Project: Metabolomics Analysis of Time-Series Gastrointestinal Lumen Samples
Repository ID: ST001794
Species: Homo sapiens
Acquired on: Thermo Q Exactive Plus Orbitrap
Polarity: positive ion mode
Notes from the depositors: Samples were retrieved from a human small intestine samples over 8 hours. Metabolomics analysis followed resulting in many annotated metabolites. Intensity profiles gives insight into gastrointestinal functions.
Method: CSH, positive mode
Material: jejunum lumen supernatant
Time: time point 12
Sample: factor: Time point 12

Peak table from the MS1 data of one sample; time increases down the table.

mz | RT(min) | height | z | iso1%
400.9050 | 12.72 | 3.2e5 | - | -
536.8805 | 12.72 | 3.0e5 | - | -
876.8206 | 12.72 | 1.6e5 | - | -
172.2067 | 12.73 | 4.3e5 | - | -
740.8433 | 12.73 | 3.1e5 | - | -
672.8559 | 12.73 | 3.1e5 | - | -
258.1509 | 12.73 | 2.2e5 | - | -
214.1163 | 12.73 | 1.8e5 | - | -
274.2752 | 12.73 | 1.6e5 | - | -
196.1595 | 12.73 | 1.4e5 | - | -
214.1485 | 12.74 | 7.4e5 | - | -
676.8675 | 12.74 | 3.6e5 | - | -
812.8415 | 12.74 | 2.0e5 | - | -
157.0842 | 12.74 | 1.3e5 | - | -
608.8793 | 12.75 | 8.5e5 | 1 | 11
540.8917 | 12.75 | 7.3e5 | 1 | 12
472.9041 | 12.75 | 6.6e5 | - | -
744.8553 | 12.75 | 3.2e5 | - | -
854.8301 | 12.75 | 2.1e5 | - | -
786.8427 | 12.75 | 1.9e5 | - | -
718.8534 | 12.75 | 1.8e5 | - | -
922.8165 | 12.75 | 1.4e5 | - | -
880.8290 | 12.76 | 1.9e5 | - | -
214.1447 | 12.76 | 4.5e5 | - | -
186.2225 | 12.76 | 1.8e5 | - | -
602.8625 | 12.77 | 1.9e5 | - | -
214.1130 | 12.77 | 1.7e5 | - | -
598.8505 | 12.77 | 1.6e5 | - | -
692.8389 | 12.77 | 1.4e5 | - | -
670.8499 | 12.77 | 1.2e5 | - | -
164.9213 | 12.78 | 1.2e5 | - | -
135.1021 | 12.78 | 5.5e5 | - | -
214.0303 | 12.80 | 4.8e5 | - | -
534.8749 | 12.80 | 2.3e5 | - | -
214.0647 | 12.81 | 1.5e5 | - | -
252.0469 | 12.82 | 3.2e5 | - | -
492.8861 | 12.83 | 1.6e5 | - | -
214.0303 | 12.85 | 4.1e5 | - | -
414.8704 | 12.87 | 1.3e5 | - | -
214.0303 | 12.89 | 3.8e5 | - | -
196.1813 | 12.90 | 1.8e5 | - | -
214.0373 | 12.90 | 2.0e5 | - | -
214.0810 | 12.91 | 8.1e5 | - | -
196.1621 | 12.95 | 1.4e5 | - | -
214.0306 | 12.96 | 4.1e5 | - | -
